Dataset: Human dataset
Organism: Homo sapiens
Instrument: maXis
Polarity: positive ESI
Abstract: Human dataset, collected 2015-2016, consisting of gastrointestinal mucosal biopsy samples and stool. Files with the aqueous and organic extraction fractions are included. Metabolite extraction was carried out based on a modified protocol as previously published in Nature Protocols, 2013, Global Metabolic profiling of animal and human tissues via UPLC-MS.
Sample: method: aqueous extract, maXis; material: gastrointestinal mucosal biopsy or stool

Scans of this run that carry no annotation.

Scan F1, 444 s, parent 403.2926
very strong, over 70%: [403.2921]
medium, 10 to 30%: [115.9605 / 243.0686 / 395.9627]
weak, up to 10%: [140.9991 / 147.0883 / 159.9667 / 184.9742 / 202.9951 / 206.9651 / 214.9679 / 237.9055 / 246.9156 / 246.9922 / 307.9950 / 316.9796 / 337.8270 / 341.0314 / 354.9694 / 361.2550 / 373.9707 / 385.2108]

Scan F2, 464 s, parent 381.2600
very strong, over 70%: [171.0621 / 381.2607]
medium, 10 to 30%: [173.0777]
weak, up to 10%: [109.1036 / 121.0987 / 131.0830 / 147.1175 / 149.1276 / 159.1157 / 162.9775 / 167.0090 / 167.9428 / 172.0616 / 183.9888 / 221.1879 / 241.0399 / 265.1340 / 295.1888 / 297.1969 / 313.2453 / 331.2227 / 331.2590]

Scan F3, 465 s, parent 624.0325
very strong, over 70%: [622.0291]
medium, 10 to 30%: [540.0048]
weak, up to 10%: [393.9695 / 455.9849 / 477.9887 / 558.0151]

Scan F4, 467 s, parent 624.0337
very strong, over 70%: [622.0292]
medium, 10 to 30%: [540.0046]
weak, up to 10%: [475.9918 / 477.9881 / 558.0143]

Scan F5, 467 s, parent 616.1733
very strong, over 70%: [616.1741]
strong, 30 to 70%: [557.1622]
medium, 10 to 30%: [558.1653 / 559.1701 / 614.1754]
weak, up to 10%: [136.1732 / 161.0017 / 198.0245 / 234.9043 / 267.8552 / 324.0578 / 329.0939 / 352.9987 / 420.0264 / 464.0274 / 477.9697 / 495.1346 / 499.1554 / 520.9710 / 540.0023 / 558.2294 / 598.7689]

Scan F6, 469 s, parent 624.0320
very strong, over 70%: [622.0293]
medium, 10 to 30%: [540.0045]
weak, up to 10%: [475.9915 / 477.9874 / 558.0155]

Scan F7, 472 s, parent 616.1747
very strong, over 70%: [616.1754]
strong, 30 to 70%: [557.1617]
medium, 10 to 30%: [437.1902 / 540.0043 / 540.0435 / 557.0121 / 557.2518 / 558.1652 / 559.1655 / 614.1816]
weak, up to 10%: [268.9167 / 288.9586 / 337.1661 / 349.0881 / 352.1998 / 407.7091 / 414.9657 / 465.2571 / 475.2140 / 499.1633 / 583.2764 / 601.1656]

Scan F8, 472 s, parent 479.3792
very strong, over 70%: [250.1781]
strong, 30 to 70%: [251.1770]
medium, 10 to 30%: [93.0126 / 148.0470 / 164.9552 / 186.0898 / 194.8819 / 224.0796 / 229.1064 / 241.0492 / 268.1761 / 268.9428 / 294.8645 / 299.1190 / 301.1094 / 314.0597 / 318.1273 / 343.1969 / 363.4042 / 371.1563 / 379.1798 / 402.2569]

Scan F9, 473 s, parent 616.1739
very strong, over 70%: [616.1761]
medium, 10 to 30%: [557.1650 / 558.1634]
weak, up to 10%: [110.0733 / 127.0372 / 158.9728 / 225.0924 / 227.0021 / 341.2333 / 415.9742 / 433.9790 / 436.6665 / 451.2115 / 454.2313 / 455.9792 / 512.0579 / 530.6292 / 542.1751 / 558.0086 / 558.2489 / 559.1551 / 614.1832]

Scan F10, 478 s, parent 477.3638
very strong, over 70%: [250.1788]
strong, 30 to 70%: [477.3640]
medium, 10 to 30%: [251.1773]
weak, up to 10%: [119.0889 / 133.1032 / 161.0142 / 185.0769 / 193.1154 / 202.0417 / 221.0459 / 250.2297 / 263.0747 / 277.9188 / 299.0913 / 311.9143 / 326.9337 / 340.8880 / 363.9119 / 365.7457 / 393.8611 / 401.2247 / 475.4217]

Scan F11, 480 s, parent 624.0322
very strong, over 70%: [622.0290]
medium, 10 to 30%: [540.0045]
weak, up to 10%: [393.9686 / 475.9909 / 477.9882 / 558.0154]

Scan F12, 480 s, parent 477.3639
very strong, over 70%: [250.1777]
strong, 30 to 70%: [477.3668]
medium, 10 to 30%: [251.1786]
weak, up to 10%: [108.1485 / 134.0797 / 164.9194 / 184.0696 / 200.9047 / 237.1732 / 315.1560 / 319.1832 / 321.2084 / 338.0973 / 343.7972 / 353.2337 / 353.9663 / 379.8340 / 382.2980 / 393.9755 / 435.1059 / 475.0708 / 475.3134]

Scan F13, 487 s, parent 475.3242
very strong, over 70%: [475.3236]
medium, 10 to 30%: [119.0845 / 141.9958 / 183.0032 / 184.0754 / 215.9540 / 222.8909 / 241.9418 / 276.1125 / 282.8516 / 313.2090 / 317.1989 / 320.2046 / 324.1220 / 328.1712 / 337.2073 / 339.2180 / 375.2033 / 399.9994 / 419.2076 / 429.2834 / 436.2235]

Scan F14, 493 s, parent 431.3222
very strong, over 70%: [431.3238]
weak, up to 10%: [136.0572 / 136.9244 / 145.0057 / 157.0662 / 162.9141 / 190.9568 / 215.1778 / 225.0358 / 233.0587 / 246.0172 / 274.9248 / 278.9373 / 302.1416 / 333.0978 / 337.2135 / 343.1822 / 345.8349 / 355.2204 / 371.7462 / 373.2301 / 423.1744]

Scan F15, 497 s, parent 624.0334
very strong, over 70%: [622.0297]
medium, 10 to 30%: [540.0048]
weak, up to 10%: [393.9685 / 475.9917 / 477.9887 / 558.0145]

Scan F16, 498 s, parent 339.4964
very strong, over 70%: [131.9295 / 184.2113]
strong, 30 to 70%: [107.0867 / 109.0975 / 121.0952 / 133.0621 / 151.1443 / 186.2282 / 189.0845 / 193.1238 / 195.0207 / 197.8987 / 200.9866 / 202.2143 / 209.0896 / 215.8899 / 216.1003 / 300.8784 / 305.2060 / 319.0854 / 321.1980 / 337.2027]

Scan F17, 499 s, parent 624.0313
very strong, over 70%: [622.0291]
medium, 10 to 30%: [540.0054]
weak, up to 10%: [477.9882 / 558.0142]

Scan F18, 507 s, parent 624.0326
very strong, over 70%: [622.0294]
medium, 10 to 30%: [540.0048]
weak, up to 10%: [393.9697 / 477.9880 / 558.0158]

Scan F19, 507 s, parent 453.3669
very strong, over 70%: [373.3069]
strong, 30 to 70%: [355.2998 / 372.3202 / 390.3315 / 407.3562]
medium, 10 to 30%: [109.0998 / 146.0728 / 159.1161 / 217.2012 / 231.2112 / 247.2059 / 253.2449 / 321.2157 / 345.3113 / 354.3171 / 374.3109 / 389.3441 / 390.3782 / 400.3218 / 401.3027 / 408.3611 / 417.3394]

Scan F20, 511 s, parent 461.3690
very strong, over 70%: [461.3694]
medium, 10 to 30%: [299.0399 / 391.1420]
weak, up to 10%: [104.9906 / 152.0572 / 162.9775 / 166.9602 / 190.9559 / 203.8116 / 210.9562 / 230.9242 / 248.9862 / 260.9931 / 266.8930 / 269.9673 / 276.0267 / 283.0356 / 315.0432 / 325.8170 / 359.8773 / 403.0306 / 413.1172]

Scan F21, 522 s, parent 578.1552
very strong, over 70%: [104.1050 / 459.2463]
strong, 30 to 70%: [133.9279 / 146.9814 / 158.0421 / 180.9600 / 184.0747 / 240.0972 / 259.1435 / 277.1507 / 296.0497 / 313.2739 / 314.0721 / 398.1492 / 415.2263 / 460.2484 / 478.3261 / 479.3308 / 518.3234]
medium, 10 to 30%: [239.0013 / 278.1477 / 499.2165]

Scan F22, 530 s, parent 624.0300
very strong, over 70%: [622.0291]
medium, 10 to 30%: [540.0045]
weak, up to 10%: [477.9884 / 558.0153]

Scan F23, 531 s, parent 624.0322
very strong, over 70%: [622.0292]
medium, 10 to 30%: [540.0054]
weak, up to 10%: [393.9691 / 477.9875 / 558.0147]

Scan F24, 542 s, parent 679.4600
very strong, over 70%: [679.4590]
weak, up to 10%: [105.0375 / 165.0191 / 182.1198 / 184.0692 / 186.0817 / 187.0836 / 271.1315 / 276.1722 / 295.1875 / 311.1428 / 327.1353 / 341.2666 / 386.9726 / 388.6754 / 405.2167 / 470.2830 / 474.2008 / 537.1928 / 560.9460 / 621.7143 / 622.0271]

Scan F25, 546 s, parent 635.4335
very strong, over 70%: [635.4304]
medium, 10 to 30%: [434.2110]
weak, up to 10%: [152.9310 / 154.1305 / 166.0894 / 176.0760 / 214.8776 / 251.1300 / 277.9555 / 327.1460 / 342.2512 / 359.3346 / 396.8454 / 403.3580 / 436.9656 / 447.2109 / 467.0381 / 475.2401 / 497.1652 / 524.0834 / 559.9199 / 602.0322]

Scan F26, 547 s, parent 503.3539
very strong, over 70%: [503.3543]
weak, up to 10%: [120.0894 / 127.0552 / 158.9700 / 190.0122 / 204.8060 / 257.0486 / 266.9060 / 270.8761 / 281.1227 / 286.8944 / 292.2693 / 298.3597 / 299.0307 / 365.2997 / 367.7711 / 368.1371 / 379.0947 / 379.2882 / 389.1338 / 430.9449 / 487.3586]

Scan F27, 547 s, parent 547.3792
very strong, over 70%: [547.3796]
weak, up to 10%: [91.0523 / 118.9480 / 149.0621 / 184.0717 / 197.0272 / 199.1478 / 210.9706 / 234.1189 / 265.1521 / 265.9554 / 276.8299 / 277.0416 / 309.0110 / 371.1639 / 405.0684 / 407.1674 / 446.9906 / 459.2994 / 482.8448 / 493.9952 / 545.2713]

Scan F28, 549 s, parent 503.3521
very strong, over 70%: [503.3544]
weak, up to 10%: [104.1106 / 127.9800 / 131.0406 / 176.9925 / 177.0373 / 178.9921 / 184.0751 / 201.0429 / 242.9603 / 247.0766 / 254.9432 / 312.9159 / 328.8740 / 335.1779 / 340.2940 / 345.1884 / 356.2177 / 378.8471 / 418.9516 / 444.2213 / 485.1801]

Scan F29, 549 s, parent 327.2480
very strong, over 70%: [327.2498]
medium, 10 to 30%: [105.0701 / 136.9281 / 140.1026 / 216.9016 / 289.0533 / 322.1748]
weak, up to 10%: [103.0727 / 118.0543 / 131.9477 / 134.1074 / 153.1056 / 210.7513 / 214.9563 / 227.0830 / 233.1497 / 240.2691 / 257.1423 / 258.1461 / 292.0722 / 303.1860 / 310.3053]

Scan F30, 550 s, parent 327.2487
very strong, over 70%: [327.2498]
medium, 10 to 30%: [55.9629 / 91.0543 / 105.0722 / 124.0994 / 130.9996 / 138.1333 / 141.0697 / 143.0829 / 151.1150 / 155.0796 / 163.1527 / 185.1259 / 213.0488 / 213.1242 / 221.1584 / 226.1435 / 265.1425 / 282.9086 / 285.2706 / 289.2119 / 325.1931]

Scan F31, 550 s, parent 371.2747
very strong, over 70%: [371.2759]
weak, up to 10%: [100.9747 / 125.9865 / 133.1079 / 155.9547 / 177.1552 / 205.0337 / 214.8747 / 247.9336 / 251.9844 / 267.9886 / 274.9315 / 290.0275 / 303.1895 / 308.9902 / 312.9863 / 313.1938 / 320.6710 / 327.1856 / 338.9460 / 347.2263 / 355.9402]

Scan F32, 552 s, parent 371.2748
very strong, over 70%: [371.2746]
medium, 10 to 30%: [139.0506 / 310.9360]
weak, up to 10%: [100.1117 / 143.9855 / 149.1253 / 177.9644 / 183.1029 / 190.9560 / 203.0576 / 207.0882 / 216.1354 / 241.0370 / 269.9936 / 292.1063 / 316.9939 / 317.2807 / 327.9771 / 335.0999 / 350.9477 / 353.9517 / 354.9472]

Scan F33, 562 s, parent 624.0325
very strong, over 70%: [622.0290]
medium, 10 to 30%: [540.0051]
weak, up to 10%: [477.9881 / 558.0148 / 624.0331]

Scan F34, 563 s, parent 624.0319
very strong, over 70%: [622.0282]
medium, 10 to 30%: [540.0045]
weak, up to 10%: [393.9690 / 475.9927 / 477.9882 / 558.0150]

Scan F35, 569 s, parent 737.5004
very strong, over 70%: [737.4993]
weak, up to 10%: [127.0507 / 133.1010 / 134.0896 / 142.9497 / 149.0203 / 199.1057 / 205.0792 / 206.9823 / 224.1540 / 230.1667 / 234.0399 / 261.0399 / 385.7183 / 420.7273 / 453.1136 / 459.2441 / 520.2679 / 565.2003 / 581.3434 / 635.6841 / 728.4617]

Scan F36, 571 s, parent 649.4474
very strong, over 70%: [649.4485]
medium, 10 to 30%: [184.0723]
weak, up to 10%: [102.0642 / 185.0754 / 201.1319 / 282.8149 / 289.1377 / 297.0638 / 301.1427 / 302.1405 / 309.1333 / 313.7990 / 339.1574 / 342.0968 / 371.1701 / 375.2422 / 385.1602 / 399.9797 / 544.1765 / 547.2783 / 582.0241 / 647.5312]

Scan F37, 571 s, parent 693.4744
very strong, over 70%: [693.4747]
weak, up to 10%: [95.0868 / 184.0704 / 195.9544 / 209.0895 / 214.2312 / 216.1002 / 231.9463 / 261.0830 / 276.9522 / 277.8660 / 300.0170 / 301.1353 / 361.9052 / 375.0765 / 417.0983 / 539.9948 / 548.7022 / 594.0116 / 622.0312 / 690.5863 / 691.4328]

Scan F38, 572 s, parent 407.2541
very strong, over 70%: [112.9995 / 169.0251]
medium, 10 to 30%: [94.9869 / 95.0849 / 99.9844 / 108.0432 / 128.1464 / 131.0350 / 132.1019 / 149.0240 / 165.0063 / 169.0592 / 170.9573 / 171.2225 / 205.0830 / 224.9881 / 231.9130 / 235.0993 / 242.9507 / 259.1627 / 311.9988 / 359.2630]

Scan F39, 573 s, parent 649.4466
very strong, over 70%: [649.4460]
strong, 30 to 70%: [184.0706]
weak, up to 10%: [135.0898 / 149.8592 / 185.0712 / 199.1225 / 203.9194 / 209.0809 / 220.9278 / 225.0895 / 302.9392 / 323.2710 / 338.2108 / 339.1472 / 371.1609 / 375.2481 / 451.1482 / 469.2961 / 471.1668 / 498.1867 / 537.2617 / 630.3679]

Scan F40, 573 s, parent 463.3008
very strong, over 70%: [463.3015]
weak, up to 10%: [112.9954 / 127.0356 / 156.0724 / 168.9559 / 171.0612 / 179.0133 / 182.1009 / 193.9091 / 199.1001 / 200.2095 / 207.0595 / 262.7977 / 293.0412 / 294.2538 / 301.1404 / 311.2444 / 336.1621 / 337.1573 / 365.1449 / 442.1457 / 451.2158]

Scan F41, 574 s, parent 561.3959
very strong, over 70%: [561.3964]
weak, up to 10%: [139.1115 / 140.9957 / 143.0685 / 146.9991 / 150.9488 / 161.1202 / 173.0785 / 205.1361 / 209.8634 / 224.9761 / 237.0325 / 242.9571 / 257.0039 / 280.9593 / 346.8040 / 411.2487 / 444.9043 / 462.9103 / 480.3626 / 559.2708 / 559.3951]

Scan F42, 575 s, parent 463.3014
very strong, over 70%: [463.3025]
medium, 10 to 30%: [294.3152]
weak, up to 10%: [184.8823 / 185.1192 / 186.0863 / 188.9751 / 189.0434 / 215.0815 / 219.0674 / 231.9160 / 239.1119 / 264.8866 / 293.0207 / 304.0968 / 310.3128 / 316.2262 / 327.1916 / 337.1590 / 338.1631 / 425.1913 / 431.3823 / 437.1870]

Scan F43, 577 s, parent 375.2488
very strong, over 70%: [375.2489]
medium, 10 to 30%: [118.9155 / 150.1367 / 161.1328 / 170.9899 / 184.0643 / 229.0913 / 249.1274 / 255.1336 / 313.2083 / 317.0044 / 331.2179 / 373.2232]
weak, up to 10%: [113.8676 / 132.9955 / 136.9257 / 144.0045 / 164.9960 / 178.0386 / 248.9486 / 296.1868 / 315.1985]

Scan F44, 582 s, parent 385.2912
very strong, over 70%: [385.2917]
weak, up to 10%: [145.0128 / 149.1276 / 159.0453 / 169.0109 / 192.9580 / 203.0517 / 225.0476 / 227.0500 / 230.9151 / 232.1733 / 269.9281 / 275.9177 / 291.0030 / 302.1138 / 310.9392 / 321.2120 / 328.9063 / 339.2145 / 341.1047 / 383.1766 / 383.2431]

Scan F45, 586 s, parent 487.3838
very strong, over 70%: [487.3849]
medium, 10 to 30%: [150.9415]
weak, up to 10%: [112.0508 / 140.0297 / 147.1124 / 176.9925 / 179.0133 / 190.0450 / 194.9318 / 289.7938 / 308.0229 / 313.2077 / 415.1902 / 419.1771 / 421.1840 / 434.1960 / 434.7371 / 437.1819 / 440.2376 / 445.2773 / 457.2441 / 474.3607]

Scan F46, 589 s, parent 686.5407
very strong, over 70%: [459.3532]
medium, 10 to 30%: [250.1768 / 460.3559]
weak, up to 10%: [106.0504 / 184.0691 / 251.1362 / 256.7618 / 270.0915 / 272.7604 / 279.0568 / 353.1778 / 385.1810 / 386.1744 / 395.1760 / 459.4174 / 459.4698 / 461.3580 / 469.2099 / 524.8936 / 583.1180 / 588.1158 / 679.2353]

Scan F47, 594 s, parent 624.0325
very strong, over 70%: [622.0285]
medium, 10 to 30%: [540.0049]
weak, up to 10%: [393.9690 / 477.9881 / 558.0162]

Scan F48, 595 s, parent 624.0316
very strong, over 70%: [622.0290]
medium, 10 to 30%: [540.0054]
weak, up to 10%: [393.9685 / 475.9929 / 477.9879 / 558.0148]

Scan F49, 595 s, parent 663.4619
very strong, over 70%: [663.4677]
strong, 30 to 70%: [184.0723]
medium, 10 to 30%: [164.9383 / 170.8819 / 185.0770 / 349.2032 / 368.8353 / 383.1809 / 439.2152 / 551.6068 / 558.0289 / 622.0339]
weak, up to 10%: [130.0571 / 208.0675 / 220.8834 / 247.0391 / 263.9622 / 334.1325 / 341.1525 / 391.1794 / 487.1830 / 582.2926]

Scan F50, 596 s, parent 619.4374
very strong, over 70%: [540.0048]
strong, 30 to 70%: [393.9697 / 477.9866 / 558.0148]
medium, 10 to 30%: [331.9538 / 413.9751 / 415.9715 / 455.9853 / 475.9923 / 541.0059 / 619.4367]
weak, up to 10%: [245.9370 / 269.9361 / 289.9417 / 290.9267 / 333.9488 / 349.9635 / 351.9579 / 353.9539 / 395.9689 / 457.9831 / 478.9879]

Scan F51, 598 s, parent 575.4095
very strong, over 70%: [575.4135]
medium, 10 to 30%: [301.1353]
weak, up to 10%: [153.9405 / 200.1392 / 221.1849 / 247.8523 / 250.1764 / 266.2861 / 280.9194 / 281.2460 / 299.1912 / 328.9568 / 352.1923 / 387.2031 / 397.3484 / 445.7265 / 446.2177 / 448.2649 / 455.1256 / 489.1154 / 499.2431 / 572.0399]

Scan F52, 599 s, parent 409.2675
very strong, over 70%: [112.9994 / 169.0264]
medium, 10 to 30%: [169.0575 / 211.0659 / 345.0406]
weak, up to 10%: [106.0749 / 115.0033 / 115.9580 / 122.1078 / 128.0609 / 132.9706 / 142.0078 / 147.9865 / 149.0500 / 170.0462 / 178.9710 / 193.9921 / 203.0150 / 246.0684 / 262.0571 / 273.1545 / 274.9380]

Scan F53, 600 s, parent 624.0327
very strong, over 70%: [622.0292]
medium, 10 to 30%: [540.0045]
weak, up to 10%: [393.9686 / 455.9869 / 475.9924 / 477.9873 / 558.0138]

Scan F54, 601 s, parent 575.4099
very strong, over 70%: [575.4101]
medium, 10 to 30%: [184.0697 / 196.9602 / 220.0777 / 221.1433 / 321.2394 / 351.8790 / 413.3394 / 463.0729 / 469.2314 / 493.2873 / 516.2720 / 573.0434]
weak, up to 10%: [207.0938 / 233.0950 / 240.9504 / 244.8912 / 310.8411 / 331.2175 / 381.1447 / 407.2476 / 450.2914]

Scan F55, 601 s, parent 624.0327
very strong, over 70%: [622.0286]
medium, 10 to 30%: [540.0062]
weak, up to 10%: [393.9688 / 455.9857 / 475.9907 / 477.9880 / 558.0148]

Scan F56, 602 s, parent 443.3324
very strong, over 70%: [443.3321]
medium, 10 to 30%: [113.0026]
weak, up to 10%: [100.1136 / 142.9440 / 143.1280 / 155.1068 / 168.0459 / 183.0114 / 184.0751 / 210.1840 / 217.9772 / 251.1142 / 255.2164 / 282.7614 / 309.2089 / 354.2433 / 355.2279 / 356.8257 / 369.1866 / 381.3271 / 387.3279 / 441.3560]

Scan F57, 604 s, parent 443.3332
very strong, over 70%: [443.3336]
medium, 10 to 30%: [156.9740 / 313.2693]
weak, up to 10%: [126.0645 / 133.0826 / 136.9180 / 188.8412 / 208.1851 / 209.0148 / 209.1671 / 221.0548 / 264.2013 / 267.0879 / 284.2876 / 292.2047 / 292.9765 / 303.3659 / 383.2626 / 385.1826 / 388.3264 / 390.8177 / 426.3110]

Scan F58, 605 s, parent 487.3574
very strong, over 70%: [487.3604]
medium, 10 to 30%: [150.9448]
weak, up to 10%: [101.0605 / 146.0271 / 150.9659 / 179.1623 / 206.1509 / 215.1370 / 217.0480 / 224.9821 / 240.0042 / 267.9820 / 305.0439 / 307.1584 / 331.0946 / 342.7993 / 347.3151 / 357.2201 / 383.0954 / 419.1792 / 422.8051 / 428.2052]

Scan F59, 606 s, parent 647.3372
very strong, over 70%: [184.0724]
strong, 30 to 70%: [647.3387]
weak, up to 10%: [153.0884 / 159.0980 / 199.9115 / 229.1425 / 233.2317 / 244.9565 / 301.1921 / 302.8261 / 304.0102 / 348.2975 / 395.1761 / 412.1398 / 419.2648 / 427.1693 / 456.1609 / 457.2016 / 467.4033 / 558.2513 / 625.3820 / 644.3687]

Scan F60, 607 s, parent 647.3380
very strong, over 70%: [184.0734]
strong, 30 to 70%: [647.3377]
medium, 10 to 30%: [177.1247 / 348.2890 / 504.6943 / 528.3788]
weak, up to 10%: [90.0348 / 183.8406 / 190.0807 / 228.1416 / 241.2715 / 258.9196 / 298.1297 / 339.2351 / 365.9436 / 367.3290 / 381.8592 / 406.1534 / 447.2765 / 468.3622 / 515.2573 / 644.0019]
